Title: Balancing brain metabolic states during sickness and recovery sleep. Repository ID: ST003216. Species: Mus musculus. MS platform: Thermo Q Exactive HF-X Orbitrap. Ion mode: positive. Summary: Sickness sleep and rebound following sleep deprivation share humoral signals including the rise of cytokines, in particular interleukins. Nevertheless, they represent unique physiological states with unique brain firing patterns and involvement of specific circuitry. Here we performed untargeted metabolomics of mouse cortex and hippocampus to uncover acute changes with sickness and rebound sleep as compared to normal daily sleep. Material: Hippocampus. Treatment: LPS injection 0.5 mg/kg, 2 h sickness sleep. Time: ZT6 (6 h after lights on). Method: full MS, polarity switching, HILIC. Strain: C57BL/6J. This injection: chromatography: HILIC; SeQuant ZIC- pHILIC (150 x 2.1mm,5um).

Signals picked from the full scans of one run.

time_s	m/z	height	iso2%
882	352.9232	5.1e5	-
882	212.1192	3.4e5	-
883	176.9900	7.2e5	-
888	104.0705	5.2e6	-
888	124.0869	1.4e6	-
888	176.9788	2.8e5	-
889	122.0811	3.3e6	-
889	352.9474	4.3e5	-
889	352.9907	2.7e5	-
891	130.0498	2.6e6	-
891	176.9664	7.6e5	-
895	212.1193	3.9e5	-
897	552.8443	2.2e6	-
897	124.0967	2.0e6	-
897	176.9769	4.5e5	-
897	253.9642	2.6e5	-
898	130.0498	2.4e6	-
898	904.7698	7.4e5	-
898	176.9522	7.2e5	-
898	212.1023	3.6e5	-
898	236.9377	3.3e5	-
898	193.9759	2.6e5	-
900	122.0811	2.9e6	-
901	176.9508	5.0e5	-
901	212.0688	3.2e5	-
902	135.1015	2.7e6	-
902	171.1127	2.6e6	-
903	194.0843	4.2e6	-
903	114.0661	2.4e6	-
904	212.0893	4.1e5	-
906	130.0498	2.7e6	-
906	124.0968	2.2e6	-
907	132.1018	2.6e6	-
907	124.0869	1.4e6	-
909	536.8842	7.1e5	-
912	114.0661	2.7e6	-
914	194.0844	4.5e6	-
914	98.9841	1.4e6	-
915	135.1015	2.6e6	-
916	176.9673	9.3e5	-
916	212.0694	3.7e5	-
916	352.8814	3.0e5	-
918	194.0846	3.9e6	-
918	171.1127	2.6e6	-
918	176.9667	9.3e5	-
918	352.9230	5.0e5	-
918	212.0894	4.8e5	-
919	176.9902	8.0e5	-
920	212.1201	3.9e5	-
924	98.9842	1.3e6	-
924	352.9468	4.0e5	-
925	352.9244	4.0e5	-
927	124.0968	2.2e6	-
927	86.0600	1.2e6	-
927	193.9929	3.3e5	-
928	176.9517	7.3e5	-
930	194.0845	4.4e6	-
930	132.1019	2.2e6	-
931	176.9758	6.8e5	-
931	214.9269	5.1e5	-
932	135.1015	2.5e6	-
932	176.9526	7.5e5	-
932	212.0706	3.7e5	-
932	193.9765	2.9e5	-
934	176.9668	8.8e5	-
934	352.9229	5.1e5	-
937	176.9911	6.6e5	-
937	352.9477	4.0e5	-
937	212.1212	3.3e5	-
937	352.9907	2.8e5	-
938	158.9607	3.4e6	-
938	124.0968	2.3e6	-
938	98.9841	1.3e6	-
939	254.9482	5.2e5	-
939	176.9675	5.2e5	-
939	352.8817	3.1e5	-
940	122.0811	3.3e6	-
940	132.1018	2.3e6	-
940	394.8909	8.6e5	-
941	135.1015	2.4e6	-
942	176.9744	1.2e6	-
942	212.0984	8.1e5	-
942	194.0007	6.4e5	-
942	176.9767	5.7e5	-
943	574.8261	4.5e5	-
943	750.7883	3.1e5	-
945	104.0705	5.1e6	-
945	550.8804	4.5e6	3
945	726.8453	1.5e6	-
945	902.8093	5.8e5	-
946	114.0662	2.6e6	-
946	98.9841	1.0e6	-
947	748.8266	1.2e6	-
947	116.0818	5.3e5	-
947	924.7905	4.1e5	-
947	212.0902	3.5e5	-
947	596.8078	3.2e5	-
947	213.0946	3.0e5	-
947	276.9302	2.7e5	-
948	572.8623	3.7e6	4
948	770.8083	1.2e6	-
948	946.7721	4.5e5	-
949	128.9534	3.7e6	-
949	594.8443	2.6e6	-
949	616.8262	2.0e6	-
949	792.7903	9.5e5	-
949	814.7726	7.5e5	-
949	968.7543	3.3e5	-
950	418.8805	4.7e6	-
950	440.8625	4.0e6	-
950	638.8082	1.7e6	-
950	836.7539	6.6e5	-
950	858.7360	5.4e5	-
950	202.9244	4.1e5	-
951	462.8444	3.6e6	-
951	682.7720	1.5e6	-
951	660.7903	1.4e6	-
951	704.7541	6.3e5	-
951	880.7179	6.3e5	-
951	902.6997	4.9e5	-
951	282.9092	2.8e5	-
952	484.8263	1.4e6	-
952	546.8267	8.7e5	-
952	506.8082	7.0e5	-
952	568.8085	5.3e5	-
952	766.7543	4.9e5	-
952	630.8091	4.8e5	-
952	788.7365	3.3e5	-
952	652.7911	3.1e5	-
952	326.8989	3.0e5	-
954	286.8806	4.3e6	-
954	348.8809	6.9e5	-
954	590.7905	6.4e5	-
954	370.8628	5.7e5	-
954	696.7551	4.1e5	-
954	718.7368	3.6e5	-
954	612.7725	3.5e5	-
954	758.7549	3.5e5	-
954	736.7735	3.1e5	-
955	326.8730	2.5e6	-
955	410.8811	6.6e5	-
955	494.8634	6.4e5	-
955	476.8271	4.3e5	-
955	432.8630	3.2e5	-
956	392.8446	2.1e6	-
956	432.8372	1.2e6	-
956	684.8097	5.4e5	-
956	622.8095	4.3e5	-
956	454.8451	4.3e5	-
956	706.7915	3.5e5	-
956	662.8280	3.1e5	-
956	516.8196	2.9e5	-
957	560.8091	5.9e5	-
957	538.8273	5.1e5	-
957	644.7913	4.9e5	-
957	538.8017	4.3e5	-
957	582.7912	4.2e5	-
957	508.8462	3.6e5	-
957	128.9499	3.2e5	-
957	647.8371	3.1e5	-
957	750.7556	2.9e5	-
958	234.0769	2.5e6	5
958	105.0423	1.1e6	-
958	261.9614	7.2e5	-
958	128.9649	4.5e5	-
958	516.8453	4.1e5	-
958	600.8275	3.5e5	-
959	124.0968	2.1e6	-
959	274.9358	1.3e6	-
959	106.9715	9.0e5	-
959	208.9384	8.6e5	-
959	380.8998	7.4e5	-
959	424.8638	7.3e5	-
959	578.8458	5.5e5	-
959	212.9356	5.4e5	-
959	486.8640	5.0e5	-
959	252.9280	4.8e5	-
959	402.8819	4.8e5	-
959	658.7739	4.7e5	-
959	570.8464	4.7e5	-
959	632.8467	4.5e5	-
959	768.7922	3.8e5	-
959	592.8283	3.7e5	-
959	716.8289	3.7e5	-
959	654.8287	3.6e5	-
959	614.8102	3.0e5	-
959	464.8823	2.9e5	-
959	442.9002	2.8e5	-
959	663.8465	2.6e5	-
959	601.8465	2.6e5	-
960	340.8816	4.9e6	-
960	380.8740	3.3e6	-
960	446.8457	2.7e6	-
960	486.8383	1.6e6	-
960	552.8101	1.5e6	-
960	318.8997	1.3e6	-
960	296.9178	1.2e6	-
960	358.9180	8.3e5	-
960	526.8827	7.5e5	-
960	592.8025	6.3e5	-
